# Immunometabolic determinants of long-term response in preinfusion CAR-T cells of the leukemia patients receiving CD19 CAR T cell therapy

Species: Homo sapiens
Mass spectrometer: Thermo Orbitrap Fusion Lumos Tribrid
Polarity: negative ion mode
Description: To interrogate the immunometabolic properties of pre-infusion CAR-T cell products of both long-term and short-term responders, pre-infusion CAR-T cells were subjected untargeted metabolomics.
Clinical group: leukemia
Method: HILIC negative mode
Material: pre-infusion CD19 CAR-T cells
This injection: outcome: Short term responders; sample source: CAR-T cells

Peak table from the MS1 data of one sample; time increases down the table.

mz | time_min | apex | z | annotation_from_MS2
141.017 | 1.53 | 4.3e5 | - |
75.009 | 1.53 | 3.9e5 | - |
242.176 | 1.53 | 3.5e5 | - | C13H24NO3-
134.895 | 1.54 | 3.6e5 | - |
85.004 | 1.55 | 1.5e6 | - | C2HN2O2-
161.914 | 1.55 | 3.5e5 | - |
135.945 | 1.56 | 2.8e6 | - |
134.895 | 1.61 | 3.5e5 | - |
83.025 | 1.63 | 5.5e5 | - | C3H3N2O-
89.024 | 1.66 | 3.5e5 | - | C3H5O3-
115.040 | 1.67 | 3.7e5 | - |
75.009 | 1.68 | 4.0e5 | - |
85.004 | 1.71 | 1.5e6 | - | C2HN2O2-
202.089 | 1.74 | 4.3e5 | - |
119.017 | 1.76 | 7.1e5 | - |
75.009 | 1.79 | 4.4e5 | - |
134.047 | 1.80 | 4.3e5 | - |
202.064 | 1.83 | 4.8e5 | - |
115.040 | 1.83 | 3.6e5 | - |
83.025 | 1.85 | 1.1e6 | - | C3H3N2O-
159.939 | 1.85 | 6.6e5 | - |
132.076 | 1.85 | 3.8e5 | - |
123.902 | 1.85 | 3.4e5 | - |
202.090 | 1.88 | 7.4e5 | - |
119.017 | 1.93 | 6.5e5 | - |
115.040 | 1.97 | 3.5e5 | - |
160.936 | 2.00 | 3.7e5 | - |
202.064 | 2.04 | 5.7e5 | - |
134.047 | 2.06 | 4.4e5 | - | C5H5N5 [M-H]-
112.986 | 2.07 | 9.1e6 | 1 |
135.945 | 2.07 | 7.1e6 | 1 |
119.017 | 2.07 | 6.7e5 | - |
129.056 | 2.07 | 4.3e5 | - | C6H9O3-
121.030 | 2.07 | 3.7e5 | - |
139.938 | 2.07 | 3.7e5 | - |
109.942 | 2.07 | 3.6e5 | - |
121.030 | 2.13 | 4.0e5 | - |
115.040 | 2.15 | 3.4e5 | - |
85.004 | 2.16 | 1.7e6 | - | C2HN2O2-
134.047 | 2.16 | 4.8e5 | - | Adenine, C5H5N5 [M-H]-
75.009 | 2.20 | 3.6e5 | - |
134.047 | 2.21 | 4.6e5 | - | Adenine, C5H5N5 [M-H]-
119.017 | 2.21 | 6.1e5 | - |
202.090 | 2.22 | 5.1e5 | - |
202.093 | 2.22 | 3.8e5 | - |
119.017 | 2.26 | 6.3e5 | - |
116.929 | 2.33 | 4.5e6 | - |
111.020 | 2.33 | 2.6e6 | 1 |
119.017 | 2.36 | 6.3e5 | - |
202.089 | 2.45 | 4.9e5 | - |
75.009 | 2.46 | 3.7e5 | - |
116.934 | 2.51 | 3.4e5 | - |
119.017 | 2.52 | 6.5e5 | - |
202.090 | 2.53 | 5.2e5 | - |
202.064 | 2.53 | 4.5e5 | - |
78.919 | 2.60 | 1.5e6 | - |
119.017 | 2.60 | 6.6e5 | - |
121.030 | 2.60 | 3.4e5 | - |
78.919 | 2.65 | 1.8e6 | - |
80.917 | 2.66 | 1.9e6 | - |
119.017 | 2.66 | 6.4e5 | - |
134.047 | 2.66 | 4.5e5 | - | Adenine, C5H5N5 [M-H]-
202.090 | 2.68 | 4.8e5 | - |
75.009 | 2.69 | 3.8e5 | - |
78.919 | 2.70 | 1.7e6 | - |
115.040 | 2.75 | 3.6e5 | - |
119.017 | 2.76 | 6.5e5 | - |
202.090 | 2.85 | 3.8e5 | - |
119.017 | 2.87 | 6.6e5 | - |
80.917 | 2.88 | 1.5e6 | - |
134.047 | 3.00 | 4.7e5 | - | C5H5N5 [M-H]-
134.047 | 3.02 | 4.3e5 | - | C5H5N5 [M-H]-
78.919 | 3.12 | 1.1e6 | - |
116.929 | 3.15 | 3.6e6 | - |
134.047 | 3.16 | 4.5e5 | - | Adenine, C5H5N5 [M-H]-
75.009 | 3.16 | 3.3e5 | - |
202.090 | 3.18 | 3.9e5 | - |
202.064 | 3.18 | 3.6e5 | - |
116.929 | 3.21 | 3.4e6 | - |
119.017 | 3.26 | 7.2e5 | - |
134.047 | 3.28 | 4.5e5 | - | C5H5N5 [M-H]-
101.024 | 3.29 | 3.6e5 | - | C4H5O3-
75.009 | 3.30 | 3.7e5 | - |
202.090 | 3.36 | 4.8e5 | - |
115.040 | 3.36 | 3.5e5 | - |
116.929 | 3.40 | 2.9e6 | - |
134.047 | 3.41 | 4.8e5 | - | C5H5N5 [M-H]-
135.945 | 3.46 | 2.9e6 | - |
202.064 | 3.49 | 4.4e5 | - |
121.030 | 3.49 | 3.4e5 | - |
115.040 | 3.49 | 3.3e5 | - |
119.017 | 3.55 | 7.7e5 | - |
134.047 | 3.56 | 4.9e5 | - | C5H5N5 [M-H]-
202.064 | 3.57 | 5.1e5 | - |
135.945 | 3.57 | 2.8e6 | - |
116.929 | 3.57 | 2.5e6 | - |
75.009 | 3.57 | 3.9e5 | - |
164.043 | 3.58 | 6.8e5 | 1 |
134.047 | 3.61 | 4.5e5 | - | C5H5N5 [M-H]-
202.090 | 3.62 | 4.7e5 | - |
